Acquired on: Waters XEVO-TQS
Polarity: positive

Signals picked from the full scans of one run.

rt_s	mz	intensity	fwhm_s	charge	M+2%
103	221.732	3.7e6	18	-	-
103	100.701	3.6e6	57	-	-
103	112.676	3.5e6	27	-	-
103	328.152	3.1e6	18	-	-
103	97.691	3.1e6	14	-	-
103	251.827	3.0e6	16	-	-
103	97.947	2.7e6	61	-	-
103	122.282	2.4e6	12	-	-
105	130.928	3.3e7	8	-	-
105	131.056	3.1e7	8	-	-
105	130.864	3.1e7	8	-	-
105	130.992	3.0e7	8	-	-
105	131.184	2.9e7	8	-	-
105	130.800	2.8e7	8	-	-
105	131.248	2.7e7	8	-	-
105	131.120	2.7e7	10	-	-
105	130.736	2.5e7	8	-	-
105	130.672	2.1e7	8	-	-
105	131.312	2.0e7	8	-	-
105	130.608	2.0e7	8	-	-
105	130.543	1.5e7	8	-	-
105	131.376	1.5e7	12	-	-
105	131.440	9.4e6	18	-	-
105	125.612	5.3e6	45	-	-
105	130.479	4.6e6	55	-	-
105	171.272	4.0e6	49	-	-
105	327.704	4.0e6	14	-	-
105	328.088	4.0e6	22	-	-
105	235.691	3.9e6	108	-	-
105	131.504	3.8e6	14	-	-
105	327.960	3.7e6	24	-	-
105	87.828	3.6e6	80	-	-
105	236.203	3.4e6	110	-	-
105	252.147	3.3e6	16	-	-
107	149.627	4.1e6	106	-	-
107	142.263	3.7e6	18	-	-
107	98.011	3.4e6	57	-	-
107	179.148	3.0e6	37	-	-
107	182.030	3.0e6	33	-	-
107	179.084	2.8e6	35	-	-
107	153.405	2.8e6	20	-	-
107	116.903	2.7e6	8	-	-
107	177.227	2.5e6	12	-	-
107	179.340	2.5e6	12	-	-
109	327.448	8.1e6	6	-	-
109	327.512	7.1e6	10	-	-
109	112.868	6.7e6	37	-	-
109	327.576	6.2e6	10	-	-
109	112.932	5.7e6	49	-	-
109	327.640	5.5e6	22	-	-
109	112.356	4.9e6	27	-	-
109	113.317	4.6e6	100	-	-
109	101.085	4.4e6	100	-	-
109	328.024	4.4e6	16	-	-
109	112.740	4.2e6	43	-	-
109	100.829	4.2e6	98	-	-
109	101.341	3.7e6	51	-	-
109	101.853	3.6e6	24	-	-
109	223.204	3.4e6	10	-	-
111	111.075	1.2e7	33	-	-
111	111.267	1.0e7	27	-	-
111	111.396	5.7e6	55	-	-
111	113.125	4.6e6	45	-	-
111	111.844	4.1e6	45	-	-
111	113.573	3.7e6	14	-	-
111	193.620	3.5e6	33	-	-
111	113.637	3.4e6	53	-	-
111	161.282	3.2e6	167	-	-
111	293.064	2.8e6	16	-	-
113	111.011	1.2e7	29	-	-
113	111.139	1.1e7	20	-	-
113	112.164	7.4e6	27	-	-
113	127.790	6.1e6	59	-	-
113	113.253	5.9e6	14	-	-
113	111.972	5.5e6	39	-	-
113	153.149	5.1e6	29	-	-
113	111.780	4.8e6	29	-	-
113	111.652	4.6e6	31	-	-
113	152.701	4.0e6	16	-	-
113	112.612	3.6e6	20	-	-
113	74.379	3.3e6	49	-	-
113	132.785	2.3e6	12	-	-
115	153.213	5.5e6	29	-	-
115	112.292	4.5e6	43	-	-
115	152.829	4.4e6	31	-	-
115	149.691	4.3e6	84	-	-
115	152.765	4.0e6	16	-	-
115	153.085	4.0e6	37	-	-
115	152.637	3.5e6	22	-	-
115	193.684	3.5e6	161	-	-
115	149.563	3.3e6	65	-	-
115	251.699	3.0e6	24	-	-
115	133.809	2.7e6	14	-	-
115	239.021	2.6e6	18	-	-
115	239.149	2.1e6	14	-	-
117	388.402	2.2e7	6	-	-
117	126.253	6.0e6	14	-	-
117	84.882	4.6e6	63	-	-
117	127.021	2.7e6	20	-	-
117	84.562	2.6e6	12	-	-
119	192.019	6.5e7	6	-	-
119	192.148	6.3e7	12	-	-
119	192.340	6.2e7	8	-	-
119	192.083	6.2e7	8	-	-
119	192.212	6.2e7	8	-	-
119	192.276	6.1e7	8	-	-
119	191.891	5.5e7	8	-	-
119	111.331	1.1e7	16	-	-
119	125.805	1.0e7	27	-	-
119	174.089	8.8e6	10	-	-
119	193.108	8.2e6	10	-	-
119	125.933	8.1e6	16	-	-
119	126.061	7.6e6	47	-	-
119	125.997	7.5e6	22	-	-
119	126.189	7.3e6	55	-	-
119	125.869	7.3e6	35	-	-
119	174.025	7.3e6	12	-	-
119	173.833	7.0e6	12	-	-
119	173.961	6.7e6	16	-	-
119	125.740	6.6e6	45	-	-
119	174.217	6.3e6	10	-	-
119	125.676	5.9e6	59	-	-
119	111.460	5.5e6	20	-	-
119	174.153	5.2e6	8	-	-
119	152.893	3.8e6	31	-	-
119	129.135	3.7e6	135	-	-
119	150.395	2.9e6	27	-	-
119	111.716	2.9e6	16	-	-
119	70.217	2.5e6	16	-	-
121	121.898	2.4e6	12	-	-
123	128.302	6.1e6	63	-	-
123	87.380	5.2e6	63	-	-
123	124.075	3.4e6	35	-	-
123	101.917	3.3e6	27	-	-
123	292.744	2.6e6	10	-	-
123	235.435	2.3e6	20	-	-
125	110.755	9.6e6	12	-	-
125	110.691	8.7e6	35	-	-
125	235.627	4.2e6	96	-	-
125	145.465	3.3e6	86	-	-
125	235.499	3.2e6	114	-	-
125	194.453	3.1e6	31	-	-
125	223.268	3.0e6	22	-	-
125	179.276	1.9e6	24	-	-
127	146.425	8.4e6	57	-	-
127	194.389	3.9e6	37	-	-
127	124.011	3.5e6	14	-	-
127	171.976	3.3e6	14	-	-
127	121.834	3.1e6	39	-	-
127	145.785	2.6e6	22	-	-
127	85.331	2.6e6	18	-	-
127	222.884	2.4e6	80	-	-
127	122.026	2.2e6	14	-	-
129	149.051	6.8e6	10	-	-
129	110.563	6.7e6	31	-	-
129	128.366	6.3e6	59	-	-
129	149.179	5.8e6	27	-	-
129	148.859	5.7e6	27	-	-
129	148.987	5.4e6	51	-	-
129	149.819	5.1e6	49	-	-
129	128.430	4.2e6	55	-	-
129	177.547	3.8e6	128	-	-
129	88.213	3.2e6	35	-	-
129	172.104	3.0e6	14	-	-
129	122.090	2.8e6	57	-	-
129	236.331	2.5e6	18	-	-
129	172.296	2.1e6	14	-	-
132	148.923	6.4e6	20	-	-
132	148.730	6.2e6	16	-	-
132	149.115	5.9e6	14	-	-
132	148.602	5.8e6	10	-	-
132	148.666	5.4e6	14	-	-
132	149.243	4.7e6	20	-	-
132	149.307	4.6e6	12	-	-
132	148.794	4.2e6	29	-	-
132	148.538	3.8e6	18	-	-
132	233.834	3.4e6	55	-	-
132	101.213	3.3e6	35	-	-
132	145.849	3.3e6	45	-	-
132	233.642	3.2e6	39	-	-
132	88.277	3.0e6	24	-	-
132	171.720	3.0e6	18	-	-
132	179.212	2.7e6	29	-	-
132	182.094	2.6e6	16	-	-
132	134.258	2.4e6	10	-	-
132	101.341	2.4e6	33	-	-
132	164.868	2.4e6	14	-	-
132	239.213	2.3e6	12	-	-
134	236.139	4.5e6	88	-	-
134	234.026	3.2e6	53	-	-
134	239.085	2.4e6	24	-	-
134	222.628	2.1e6	20	-	-
136	130.800	2.6e7	10	-	-
136	130.672	2.3e7	10	-	-
136	130.608	1.7e7	10	-	-
136	130.543	1.3e7	20	-	-
136	192.019	1.1e7	6	-	-
136	192.083	1.1e7	10	-	-
136	221.091	4.5e6	104	-	-
136	160.898	4.1e6	57	-	-
